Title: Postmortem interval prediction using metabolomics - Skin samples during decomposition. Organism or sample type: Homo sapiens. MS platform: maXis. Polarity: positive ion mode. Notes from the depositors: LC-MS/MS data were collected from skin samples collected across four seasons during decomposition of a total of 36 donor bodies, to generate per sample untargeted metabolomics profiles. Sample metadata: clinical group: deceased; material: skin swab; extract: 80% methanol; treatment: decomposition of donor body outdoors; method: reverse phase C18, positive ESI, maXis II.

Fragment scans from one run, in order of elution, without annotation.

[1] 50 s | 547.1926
**large [> 33 %]** 337.103
**medium [8–33 %]** 233.079 338.110
**small [≤ 8 %]** 174.028 175.032 203.028 203.131 233.032 234.075 261.116 275.113 278.901 282.997 283.029 336.115 336.968 338.013 339.111

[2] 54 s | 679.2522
**large [> 33 %]** 365.133
**medium [8–33 %]** 337.104 338.110 366.138
**small [≤ 8 %]** 305.066 328.182 333.036 338.043 338.075 339.100 339.125 340.232 361.005 365.036 366.049 367.014 496.152 525.145

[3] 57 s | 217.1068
**large [> 33 %]** 217.106
**medium [8–33 %]** 105.032 181.074 198.071 215.024
**small [≤ 8 %]** 141.027

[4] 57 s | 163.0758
**large [> 33 %]** 105.030 144.137
**medium [8–33 %]** 120.019

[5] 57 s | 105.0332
**large [> 33 %]** 105.035 105.068

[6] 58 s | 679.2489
**large [> 33 %]** 337.107 365.137
**medium [8–33 %]** 366.142
**small [≤ 8 %]** 164.072 229.011 233.083 253.954 338.103 339.102 363.004 364.975 365.077 366.050 367.139 425.059 471.230 539.245 590.222

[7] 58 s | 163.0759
**large [> 33 %]** 105.034 163.075

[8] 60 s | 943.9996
**large [> 33 %]** 943.986
**medium [8–33 %]** 221.952 334.370 765.046
**small [≤ 8 %]** 369.184 378.953 545.961 580.013 664.108 677.992 902.001

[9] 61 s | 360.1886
**large [> 33 %]** 163.076 164.069
**medium [8–33 %]** 163.041 357.021
**small [≤ 8 %]** 105.002 203.034 219.062 247.114 290.111 334.993

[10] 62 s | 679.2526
**large [> 33 %]** 337.104 365.136
**medium [8–33 %]** 338.106 366.141
**small [≤ 8 %]** 199.084 203.063 243.101 292.855 317.974 319.203 337.022 339.115 340.105 364.992 365.058 367.141 524.891 534.340

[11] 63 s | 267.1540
**large [> 33 %]** 249.046 249.137 265.239
**medium [8–33 %]** 167.062 220.049 247.249

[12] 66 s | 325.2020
**large [> 33 %]** 325.201
**medium [8–33 %]** 135.106 155.077 157.074 193.087 229.063 247.048 247.078 257.125 263.105 265.098 301.070 313.105 316.219 323.061 323.172
**small [≤ 8 %]** 304.962 321.031
